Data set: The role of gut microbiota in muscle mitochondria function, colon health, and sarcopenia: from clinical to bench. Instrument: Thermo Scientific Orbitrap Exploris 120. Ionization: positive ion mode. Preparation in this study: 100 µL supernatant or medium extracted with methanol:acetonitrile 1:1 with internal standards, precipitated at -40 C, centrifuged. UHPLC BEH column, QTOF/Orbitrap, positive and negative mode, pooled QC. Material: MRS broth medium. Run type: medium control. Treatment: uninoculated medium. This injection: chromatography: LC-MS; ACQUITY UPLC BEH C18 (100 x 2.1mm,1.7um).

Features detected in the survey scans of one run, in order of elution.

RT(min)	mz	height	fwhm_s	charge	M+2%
3.21	337.2	1.1e6	4	-	-
3.21	506.1	1.0e6	3	1	-
3.21	919.4	9.1e5	3	1	23
3.21	437.3	9.1e5	3	-	-
3.21	180.1	8.0e5	7	-	-
3.21	419.1	7.6e5	3	1	-
3.21	275.1	6.4e5	3	-	-
3.21	100.1	6.3e5	3	-	-
3.21	728.4	5.3e5	3	1	-
3.22	305.1	6.5e6	3	1	3
3.22	578.3	2.3e6	4	1	21
3.22	691.3	2.1e6	3	1	16
3.22	341.1	1.4e6	4	-	-
3.22	248.1	1.0e6	3	-	-
3.22	511.3	9.1e5	5	1	-
3.22	653.4	9.0e5	4	1	-
3.22	167.1	6.0e5	3	-	-
3.23	191.1	1.6e6	3	-	-
3.23	542.2	6.1e5	3	-	-
3.23	504.2	5.8e5	5	-	-
3.24	616.2	3.9e6	3	1	14
3.24	351.2	3.2e6	4	1	4
3.24	277.1	2.0e6	3	1	-
3.24	389.1	1.6e6	3	1	-
3.24	300.1	7.5e5	3	-	-
3.24	231.1	5.4e5	5	-	-
3.26	346.1	4.1e6	3	1	-
3.26	677.3	1.8e6	3	1	-
3.26	435.2	1.7e6	3	1	-
3.26	482.2	1.4e6	4	1	-
3.26	444.2	1.2e6	5	-	-
3.26	452.2	1.0e6	4	-	-
3.26	224.1	1.0e6	7	-	-
3.26	624.3	8.8e5	4	1	-
3.26	863.4	7.9e5	6	1	17
3.27	796.4	3.3e6	4	1	17
3.27	257.2	2.8e6	3	-	-
3.27	131.1	1.3e6	3	-	-
3.27	829.4	1.1e6	4	1	-
3.27	639.3	9.3e5	4	-	-
3.27	715.4	5.5e5	3	1	-
3.28	608.3	6.8e6	4	1	-
3.28	491.2	6.0e6	3	1	9
3.28	215.1	4.5e6	3	-	-
3.28	758.4	4.4e6	4	1	12
3.28	468.2	3.3e6	3	1	17
3.28	169.3	3.0e6	3	-	-
3.28	630.2	3.0e6	3	1	12
3.28	430.2	2.1e6	5	-	-
3.28	438.2	1.8e6	5	1	-
3.28	592.3	1.7e6	3	1	-
3.28	326.2	1.4e6	3	-	-
3.28	529.2	1.3e6	3	1	-
3.28	764.3	1.3e6	4	-	-
3.28	84.1	1.3e6	4	-	-
3.28	686.4	1.3e6	3	-	-
3.28	177.1	1.2e6	6	-	-
3.28	726.4	1.2e6	4	1	-
3.28	549.2	1.1e6	7	-	-
3.28	286.1	1.1e6	3	1	-
3.28	646.3	1.0e6	5	1	-
3.28	242.2	9.7e5	5	-	-
3.28	274.1	9.3e5	6	-	-
3.28	412.2	7.9e5	5	-	-
3.28	316.2	7.2e5	3	-	-
3.28	531.3	7.1e5	4	-	-
3.28	168.3	7.0e5	2	-	-
3.28	374.2	6.2e5	5	-	-
3.28	636.3	6.0e5	3	-	-
3.29	422.2	7.3e5	5	-	-
3.31	556.3	8.0e6	3	1	-
3.31	258.1	6.0e6	3	1	-
3.31	267.1	5.9e6	2	1	-
3.31	440.2	5.2e6	3	1	-
3.31	431.2	4.3e6	3	1	-
3.31	620.3	4.3e6	3	1	-
3.31	509.2	4.1e6	3	1	-
3.31	582.3	3.7e6	3	1	-
3.31	397.2	3.7e6	3	1	4
3.31	359.3	3.4e6	3	-	-
3.31	393.2	2.1e6	3	1	-
3.31	209.1	2.1e6	5	1	-
3.31	194.1	1.9e6	6	-	-
3.31	578.3	1.7e6	3	1	-
3.31	296.1	1.6e6	3	-	-
3.31	400.2	1.3e6	5	-	-
3.31	471.3	1.2e6	3	1	-
3.31	576.3	1.1e6	3	-	-
3.31	478.2	1.0e6	4	-	-
3.31	575.3	1.0e6	3	-	-
3.31	450.2	9.5e5	2	-	-
3.31	301.2	8.6e5	6	-	-
3.31	211.1	8.1e5	6	1	-
3.31	198.1	7.1e5	3	-	-
3.31	614.2	7.0e5	3	-	-
3.31	836.4	6.8e5	3	-	-
3.31	707.3	6.7e5	3	-	-
3.31	340.2	6.5e5	3	-	-
3.31	488.2	6.1e5	3	-	-
3.32	329.2	3.6e6	3	1	-
